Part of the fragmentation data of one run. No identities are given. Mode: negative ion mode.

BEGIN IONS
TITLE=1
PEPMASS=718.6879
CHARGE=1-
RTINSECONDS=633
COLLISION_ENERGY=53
52.0521 21
91.9717 45
91.9776 45
108.9148 19
128.9610 100
192.1865 23
380.8400 41
382.8409 32
466.8022 60
543.3409 24
550.7628 34
END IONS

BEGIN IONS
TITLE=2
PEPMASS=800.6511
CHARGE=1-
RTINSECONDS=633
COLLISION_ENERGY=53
128.9607 100
278.0993 17
294.3133 14
380.8454 22
464.8049 32
548.7695 49
557.4645 17
608.5286 21
END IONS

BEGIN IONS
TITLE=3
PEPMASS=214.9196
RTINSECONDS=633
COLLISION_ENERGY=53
59.4782 82
68.3233 90
73.4467 92
138.8606 100
END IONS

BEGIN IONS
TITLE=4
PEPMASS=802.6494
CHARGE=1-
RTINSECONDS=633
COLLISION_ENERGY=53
91.9742 100
128.9608 89
162.8491 24
224.0594 22
349.9359 27
366.8115 23
589.8582 23
621.2363 25
END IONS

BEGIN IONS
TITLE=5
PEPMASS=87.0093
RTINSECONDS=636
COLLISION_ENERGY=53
59.0137 13
75.2924 9
87.0093 100
END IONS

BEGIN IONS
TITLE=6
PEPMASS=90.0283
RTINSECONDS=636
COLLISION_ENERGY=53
50.2457 3
54.8007 4
72.0174 5
90.0284 100
END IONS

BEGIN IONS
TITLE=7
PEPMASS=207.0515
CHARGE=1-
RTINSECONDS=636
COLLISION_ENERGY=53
67.5581 70
71.7561 78
72.9554 70
108.6604 81
138.8549 94
161.0465 100
197.3442 89
END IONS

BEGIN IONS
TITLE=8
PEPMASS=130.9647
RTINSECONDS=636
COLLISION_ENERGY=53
56.3285 38
62.0814 40
85.0302 63
85.0665 100
103.4933 49
END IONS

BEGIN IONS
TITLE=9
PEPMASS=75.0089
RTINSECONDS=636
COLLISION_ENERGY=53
52.1850 4
53.8818 4
54.3651 4
69.3756 4
72.9933 5
75.0089 100
END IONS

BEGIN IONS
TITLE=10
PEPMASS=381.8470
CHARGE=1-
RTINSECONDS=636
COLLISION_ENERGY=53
54.2734 32
57.4398 38
61.6293 29
61.6640 32
62.6711 36
63.7106 30
88.6663 35
91.9725 100
94.0223 34
104.8055 33
134.2207 36
171.3894 42
180.2776 42
183.0360 39
END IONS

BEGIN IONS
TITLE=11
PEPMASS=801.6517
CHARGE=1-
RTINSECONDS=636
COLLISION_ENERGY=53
58.9614 21
91.9747 64
128.9610 100
181.9585 28
331.8582 30
END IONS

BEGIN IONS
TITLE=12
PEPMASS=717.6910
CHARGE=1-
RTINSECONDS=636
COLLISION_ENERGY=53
53.5096 61
61.4984 56
70.4775 62
74.3862 62
76.7944 61
80.6993 54
91.9740 100
99.7764 63
103.7400 63
105.3314 66
121.6461 57
260.7916 69
END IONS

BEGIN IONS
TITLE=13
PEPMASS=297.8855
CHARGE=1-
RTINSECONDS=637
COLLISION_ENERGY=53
59.7884 50
91.9768 100
101.8315 57
109.3897 67
115.7727 58
223.6549 76
END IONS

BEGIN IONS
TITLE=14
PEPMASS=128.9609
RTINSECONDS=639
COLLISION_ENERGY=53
51.3636 88
52.6653 85
58.3563 79
62.7761 96
67.4292 100
69.3884 91
END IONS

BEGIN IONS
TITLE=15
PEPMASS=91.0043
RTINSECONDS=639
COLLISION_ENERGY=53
52.1335 88
54.9842 95
63.6645 100
78.6972 89
END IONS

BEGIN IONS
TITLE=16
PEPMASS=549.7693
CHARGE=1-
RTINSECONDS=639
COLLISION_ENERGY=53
52.0184 22
57.9744 24
71.9771 29
77.0523 28
91.9765 100
315.3075 32
END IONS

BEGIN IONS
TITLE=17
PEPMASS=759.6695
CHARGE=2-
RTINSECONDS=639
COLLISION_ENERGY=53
120.9002 65
128.9615 100
135.2887 72
245.5419 79
290.3640 65
597.8469 77
809.3484 80
END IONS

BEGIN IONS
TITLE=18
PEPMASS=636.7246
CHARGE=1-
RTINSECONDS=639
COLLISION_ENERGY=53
56.6792 30
62.5945 32
91.9735 100
128.9612 76
145.7098 39
182.9146 35
185.4885 40
END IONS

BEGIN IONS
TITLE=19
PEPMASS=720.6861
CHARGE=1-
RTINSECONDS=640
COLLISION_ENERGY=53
51.9204 31
91.9728 89
128.9609 100
477.2820 45
601.8885 40
END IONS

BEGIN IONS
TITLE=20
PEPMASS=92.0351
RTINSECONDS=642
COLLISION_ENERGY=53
53.4527 10
53.9035 11
54.1333 8
56.5657 8
65.1063 10
71.5275 8
82.1541 10
92.0352 100
END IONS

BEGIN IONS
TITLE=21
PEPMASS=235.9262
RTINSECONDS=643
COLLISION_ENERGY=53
50.0513 83
64.2055 76
83.1713 92
98.2823 96
104.4394 100
133.1694 92
161.4210 94
END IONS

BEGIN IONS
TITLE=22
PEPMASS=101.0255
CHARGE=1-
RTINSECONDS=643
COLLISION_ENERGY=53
57.0344 54
59.0138 100
73.0297 50
91.9752 22
END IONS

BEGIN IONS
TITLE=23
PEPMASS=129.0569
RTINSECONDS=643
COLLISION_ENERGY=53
53.7839 78
54.5339 79
56.6348 70
73.2732 77
74.0873 85
76.2659 83
77.3226 90
86.5499 97
102.5503 100
END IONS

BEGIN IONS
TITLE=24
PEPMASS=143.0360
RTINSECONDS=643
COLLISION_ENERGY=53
56.3873 72
56.8398 73
61.9024 77
81.6958 93
91.9739 100
99.2436 85
120.5537 92
122.3451 88
END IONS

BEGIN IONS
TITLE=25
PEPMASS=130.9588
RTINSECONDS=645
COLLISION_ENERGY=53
50.3184 48
51.4212 52
53.9107 47
69.0348 84
85.0664 100
124.6727 64
END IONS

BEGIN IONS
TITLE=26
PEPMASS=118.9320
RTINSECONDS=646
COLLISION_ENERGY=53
59.0136 100
69.8881 36
71.0139 46
97.8639 36
END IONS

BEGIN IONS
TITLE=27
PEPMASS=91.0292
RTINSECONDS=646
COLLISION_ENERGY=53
66.4877 19
82.2674 20
82.6951 21
91.0293 100
END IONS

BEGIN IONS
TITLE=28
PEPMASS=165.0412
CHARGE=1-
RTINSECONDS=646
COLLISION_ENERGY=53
55.4024 72
65.6815 76
74.3298 66
114.8768 82
117.9475 86
139.5688 86
165.0417 100
END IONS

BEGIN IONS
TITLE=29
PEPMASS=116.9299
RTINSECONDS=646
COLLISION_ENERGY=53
59.0194 34
73.0297 100
99.9265 66
116.9300 69
END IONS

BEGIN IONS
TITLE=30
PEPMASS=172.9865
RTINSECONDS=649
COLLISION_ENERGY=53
69.8401 32
89.0251 100
91.9742 42
119.8290 40
127.4076 37
END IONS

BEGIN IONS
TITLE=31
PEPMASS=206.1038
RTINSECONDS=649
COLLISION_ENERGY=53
51.0176 67
51.4864 74
124.8929 100
133.4971 86
END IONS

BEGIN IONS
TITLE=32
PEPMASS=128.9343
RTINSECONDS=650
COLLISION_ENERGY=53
53.1780 94
54.1348 79
54.7285 88
59.8422 98
76.5167 100
END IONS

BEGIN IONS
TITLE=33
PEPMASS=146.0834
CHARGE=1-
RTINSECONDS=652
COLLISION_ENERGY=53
51.1724 6
56.7722 7
57.7055 6
59.0137 100
59.3502 6
59.5696 7
62.3270 7
69.6837 7
91.9738 14
94.6488 7
146.0839 16
END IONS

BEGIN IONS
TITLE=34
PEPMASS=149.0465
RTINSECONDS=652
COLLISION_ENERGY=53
61.0092 23
71.0140 54
73.0297 33
79.9928 24
89.0250 90
101.0486 23
110.9897 24
149.0468 100
END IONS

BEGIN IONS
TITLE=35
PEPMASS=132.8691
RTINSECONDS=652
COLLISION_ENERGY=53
53.9487 5
71.0139 6
82.0727 6
91.9734 7
115.0048 7
125.9818 6
132.8692 100
END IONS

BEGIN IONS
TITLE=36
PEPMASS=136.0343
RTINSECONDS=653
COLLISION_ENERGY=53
59.0393 33
75.0088 100
76.0122 36
93.9818 33
136.0346 82
END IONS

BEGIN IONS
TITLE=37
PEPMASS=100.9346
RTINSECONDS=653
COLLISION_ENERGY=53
55.0188 36
59.0137 57
71.0139 30
73.0297 100
END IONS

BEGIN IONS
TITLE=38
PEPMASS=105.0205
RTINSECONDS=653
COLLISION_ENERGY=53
72.9930 44
97.1207 32
99.9101 36
105.0206 100
END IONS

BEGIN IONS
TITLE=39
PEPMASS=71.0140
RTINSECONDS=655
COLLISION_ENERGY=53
50.7586 16
71.0140 100
END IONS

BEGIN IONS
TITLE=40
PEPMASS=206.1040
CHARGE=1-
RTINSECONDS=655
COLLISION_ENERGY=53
55.3909 55
57.3204 52
83.0407 58
112.3951 64
137.8464 58
161.0469 100
END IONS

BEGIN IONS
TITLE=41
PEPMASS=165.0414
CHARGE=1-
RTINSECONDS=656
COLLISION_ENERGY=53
79.9578 100
80.9656 5
91.9749 4
97.9350 3
124.0087 57
END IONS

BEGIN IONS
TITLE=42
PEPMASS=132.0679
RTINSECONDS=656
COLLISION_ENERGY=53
56.9301 26
76.0235 24
91.9743 100
112.0419 37
132.0675 40
END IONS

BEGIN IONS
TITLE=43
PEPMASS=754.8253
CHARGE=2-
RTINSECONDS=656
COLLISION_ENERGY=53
149.6549 25
229.7834 26
270.9018 28
336.8514 24
386.6461 24
470.9572 29
493.5858 27
532.7242 26
754.8317 100
1128.1951 36
1129.6006 36
1344.0865 40
END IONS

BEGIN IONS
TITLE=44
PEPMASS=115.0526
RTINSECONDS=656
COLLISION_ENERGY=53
51.4995 72
52.5329 77
54.6089 76
60.4184 90
90.4236 93
100.2737 82
109.6551 85
115.0533 100
END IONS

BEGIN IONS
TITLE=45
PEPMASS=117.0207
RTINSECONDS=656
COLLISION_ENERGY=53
54.9844 28
59.0137 31
73.0297 100
94.0689 32
97.0479 33
99.9270 47
END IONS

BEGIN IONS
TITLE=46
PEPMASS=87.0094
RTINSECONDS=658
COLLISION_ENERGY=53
55.4841 9
56.0038 8
69.2084 8
73.6153 8
82.2743 10
87.0093 100
END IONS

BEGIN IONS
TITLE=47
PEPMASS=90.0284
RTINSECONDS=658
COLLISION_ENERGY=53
70.6644 3
90.0285 100
END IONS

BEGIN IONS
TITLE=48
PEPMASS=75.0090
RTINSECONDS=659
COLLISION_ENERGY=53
53.1835 3
72.9934 5
75.0090 100
END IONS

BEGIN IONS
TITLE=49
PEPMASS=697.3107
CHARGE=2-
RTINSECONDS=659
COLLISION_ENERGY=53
109.0186 10
130.0634 12
157.1919 9
289.7066 11
343.4794 11
697.3139 100
775.4878 13
END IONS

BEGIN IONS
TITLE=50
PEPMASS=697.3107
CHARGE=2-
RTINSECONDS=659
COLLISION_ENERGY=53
109.0417 22
112.0526 15
122.4143 16
127.0529 22
130.0633 32
132.3943 16
133.7469 16
135.5107 14
164.3120 19
165.3278 17
312.1305 26
521.3878 22
697.3088 100
END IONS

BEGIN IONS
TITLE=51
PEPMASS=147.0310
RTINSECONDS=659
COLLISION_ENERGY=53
57.0343 43
59.0137 100
60.0171 41
87.9263 46
END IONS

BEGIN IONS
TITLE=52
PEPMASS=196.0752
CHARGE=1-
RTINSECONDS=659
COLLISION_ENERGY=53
66.1701 73
72.6760 81
112.1740 91
154.6512 100
END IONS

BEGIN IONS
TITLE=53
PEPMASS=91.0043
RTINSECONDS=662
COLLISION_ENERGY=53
50.4042 80
55.2395 82
64.1596 96
71.7256 98
71.9701 85
87.9877 100
END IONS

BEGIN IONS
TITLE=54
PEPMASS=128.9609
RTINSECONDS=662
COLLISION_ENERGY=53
52.7051 76
57.5065 64
65.9537 93
71.2200 98
78.4179 76
84.9436 100
END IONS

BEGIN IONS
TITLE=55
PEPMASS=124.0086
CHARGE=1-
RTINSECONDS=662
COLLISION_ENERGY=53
79.9577 100
114.0155 4
124.0087 56
END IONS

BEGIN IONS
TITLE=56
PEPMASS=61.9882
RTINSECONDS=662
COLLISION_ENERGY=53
56.0728 1
61.9883 100
END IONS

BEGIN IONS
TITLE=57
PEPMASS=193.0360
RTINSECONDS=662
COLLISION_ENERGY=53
53.7631 72
56.5060 69
62.0639 85
91.9761 100
130.2111 91
END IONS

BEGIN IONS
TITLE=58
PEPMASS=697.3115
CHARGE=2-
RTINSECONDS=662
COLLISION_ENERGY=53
102.9799 78
109.7961 83
119.7836 71
147.6810 77
173.6609 75
210.9567 90
303.9478 77
324.7386 75
333.6593 83
362.3297 76
783.9675 96
795.6329 100
795.7842 98
1134.4425 93
1295.3846 96
END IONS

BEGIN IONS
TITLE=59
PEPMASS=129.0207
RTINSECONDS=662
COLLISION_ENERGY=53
51.3761 61
84.9435 100
89.1296 71
112.7495 68
END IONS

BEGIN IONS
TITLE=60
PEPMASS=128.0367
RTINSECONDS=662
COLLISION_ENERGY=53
63.9458 40
66.9113 35
88.8861 42
128.0370 100
END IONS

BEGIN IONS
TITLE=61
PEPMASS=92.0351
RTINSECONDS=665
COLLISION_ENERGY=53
61.2780 10
69.3785 10
72.8537 9
85.0419 9
92.0353 100
END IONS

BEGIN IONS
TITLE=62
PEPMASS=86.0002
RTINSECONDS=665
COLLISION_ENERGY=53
54.1645 24
62.7660 28
67.3282 29
86.0002 100
END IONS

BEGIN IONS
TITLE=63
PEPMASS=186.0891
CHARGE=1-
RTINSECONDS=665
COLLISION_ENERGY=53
51.6118 36
53.1423 26
59.2431 32
61.7187 40
70.6171 30
117.0668 38
120.9329 33
168.0789 100
END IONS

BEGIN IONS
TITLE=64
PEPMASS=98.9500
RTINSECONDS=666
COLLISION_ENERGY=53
72.9754 14
82.9549 19
98.9501 100
END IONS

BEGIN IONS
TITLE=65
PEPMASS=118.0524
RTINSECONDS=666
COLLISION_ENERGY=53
72.0093 44
74.0251 100
104.9960 30
118.0522 44
END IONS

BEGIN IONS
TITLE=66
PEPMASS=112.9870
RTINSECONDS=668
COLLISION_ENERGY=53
58.8695 14
76.2548 15
77.4573 14
84.9913 100
85.0302 30
85.9665 15
END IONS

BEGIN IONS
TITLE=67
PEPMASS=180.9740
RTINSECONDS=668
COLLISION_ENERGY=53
66.0598 4
85.9818 4
91.9752 9
112.9872 100
175.7901 5
END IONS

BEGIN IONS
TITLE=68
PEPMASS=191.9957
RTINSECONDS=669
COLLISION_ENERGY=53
79.9577 100
124.0087 71
END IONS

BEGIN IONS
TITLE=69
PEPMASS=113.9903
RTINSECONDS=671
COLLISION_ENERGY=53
51.3105 23
67.7482 26
75.8555 30
84.9915 30
91.9751 100
END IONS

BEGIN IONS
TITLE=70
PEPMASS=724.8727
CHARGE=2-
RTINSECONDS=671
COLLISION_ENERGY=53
112.9871 100
180.9739 6
248.9605 4
316.9478 7
384.9349 6
452.9231 28
520.9100 16
588.8986 39
656.8853 8
724.8751 4
END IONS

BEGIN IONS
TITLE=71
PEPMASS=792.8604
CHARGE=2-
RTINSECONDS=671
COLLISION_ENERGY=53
112.9871 100
180.9741 10
248.9597 8
316.9472 6
384.9342 12
452.9223 13
520.9102 50
588.8983 34
656.8862 57
724.8738 18
792.8625 10
928.8421 3
996.8328 5
1064.8070 4
END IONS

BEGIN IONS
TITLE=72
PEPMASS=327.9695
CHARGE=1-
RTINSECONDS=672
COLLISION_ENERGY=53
79.9578 100
91.9744 6
124.0088 88
191.9962 14
END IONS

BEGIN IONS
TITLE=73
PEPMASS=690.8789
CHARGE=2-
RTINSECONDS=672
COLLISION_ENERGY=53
112.9871 100
146.0381 4
180.9739 7
248.9612 16
316.9478 9
384.9341 8
452.9239 8
520.9140 9
562.0353 5
588.8956 16
656.8885 8
724.8719 11
792.8555 11
860.8491 7
955.5601 4
1020.6998 5
1160.3527 4
1291.0294 6
END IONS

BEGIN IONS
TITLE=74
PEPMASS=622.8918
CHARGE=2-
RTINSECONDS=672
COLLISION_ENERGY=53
86.0685 37
90.0100 32
91.9720 100
91.9782 71
112.9873 35
122.4735 36
212.2308 44
215.4721 38
235.7751 42
255.8503 40
300.2587 40
473.1733 43
520.9221 42
578.6339 37
756.3826 38
END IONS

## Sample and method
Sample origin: Rattus norvegicus
Mass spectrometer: Thermo Q Exactive Orbitrap
Run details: treatment: fluoxetine; dose: 15 mg/kg/day; health: chronic social isolation (depression model); material: serum; time: 3 weeks treatment; chromatography: HILIC; SeQuant ZIC-HILIC (150 x 2.1mm,5um)
Data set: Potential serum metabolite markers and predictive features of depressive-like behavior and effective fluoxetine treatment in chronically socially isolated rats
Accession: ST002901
